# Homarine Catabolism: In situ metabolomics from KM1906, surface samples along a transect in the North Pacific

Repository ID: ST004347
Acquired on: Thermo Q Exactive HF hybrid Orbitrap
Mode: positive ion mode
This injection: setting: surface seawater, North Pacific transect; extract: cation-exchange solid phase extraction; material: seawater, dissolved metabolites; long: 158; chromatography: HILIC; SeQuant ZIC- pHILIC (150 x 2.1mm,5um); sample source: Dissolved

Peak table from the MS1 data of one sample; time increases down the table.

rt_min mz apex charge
5.70 277.922 5.9e4 -
5.70 66.035 4.3e4 -
5.70 427.109 4.2e4 -
5.70 182.105 3.2e4 -
5.70 193.134 2.8e4 -
5.70 411.056 2.2e4 -
5.72 384.359 3.9e4 -
5.72 625.160 3.1e4 -
5.73 91.030 7.1e4 -
5.73 128.071 5.6e4 -
5.73 227.592 4.8e4 -
5.73 133.106 3.6e4 -
5.73 141.197 2.4e4 -
5.75 133.084 3.7e4 -
5.75 187.050 3.6e4 -
5.76 113.079 3.1e4 -
5.76 362.900 3.0e4 -
5.76 314.148 2.5e4 -
5.78 492.324 8.6e4 -
5.78 119.061 8.5e4 -
5.78 161.096 7.4e4 -
5.78 225.135 2.9e4 -
5.79 226.160 7.1e4 -
5.79 319.055 7.0e4 -
5.79 164.136 3.2e4 -
5.79 311.149 2.3e4 -
5.81 134.090 9.2e4 -
5.81 120.056 6.9e4 -
5.81 106.053 4.2e4 -
5.81 151.097 3.6e4 -
5.81 73.066 3.4e4 -
5.81 104.108 2.5e4 -
5.81 159.030 2.4e4 -
5.81 148.112 2.4e4 -
5.82 212.074 8.5e4 -
5.82 118.123 8.2e4 -
5.82 369.135 6.5e4 -
5.82 107.061 5.1e4 -
5.82 342.108 4.9e4 -
5.82 141.162 4.2e4 -
5.82 144.081 4.1e4 -
5.82 398.375 3.8e4 -
5.82 123.056 3.8e4 -
5.82 113.071 2.9e4 -
5.82 198.186 2.7e4 -
5.82 359.055 2.4e4 -
5.84 97.051 4.1e4 -
5.84 388.212 3.7e4 -
5.84 108.045 3.1e4 -
5.84 108.081 3.0e4 -
5.84 475.298 2.4e4 -
5.84 355.935 2.3e4 -
5.86 102.067 6.2e4 -
5.86 69.046 4.6e4 -
5.86 117.103 2.0e4 -
5.87 436.343 7.0e4 -
5.87 207.018 4.8e4 -
5.87 138.066 4.5e4 -
5.87 202.180 3.4e4 -
5.87 198.128 2.9e4 -
5.87 332.186 2.9e4 -
5.87 428.276 2.6e4 -
5.87 456.885 2.3e4 -
5.87 136.100 2.0e4 -
5.89 182.109 5.3e4 -
5.89 180.096 4.8e4 -
5.89 225.066 2.1e4 -
5.90 262.144 2.3e4 -
5.90 227.588 2.2e4 -
5.90 208.170 2.1e4 -
5.90 339.088 2.0e4 -
5.90 101.080 1.9e4 -
5.90 149.014 1.7e4 -
5.90 432.239 1.7e4 -
5.92 290.269 5.8e4 -
5.92 356.280 2.4e4 -
5.92 156.102 2.0e4 -
5.92 181.015 1.9e4 -
5.92 213.094 1.7e4 -
5.93 134.090 8.2e4 -
5.93 195.027 6.1e4 -
5.93 208.128 4.7e4 -
5.93 318.028 4.2e4 -
5.93 151.092 3.5e4 -
5.93 709.516 2.9e4 -
5.93 147.960 2.8e4 -
5.93 117.111 2.8e4 -
5.93 680.481 2.7e4 -
5.93 230.085 2.7e4 -
5.93 126.066 2.4e4 -
5.93 101.060 2.3e4 -
5.93 226.054 2.2e4 -
5.93 438.380 2.1e4 -
5.93 186.186 1.8e4 -
5.93 284.295 1.8e4 -
5.95 273.127 5.4e4 -
5.95 552.873 2.3e4 -
5.95 359.205 1.8e4 -
5.95 199.054 1.8e4 -
5.95 137.055 1.7e4 -
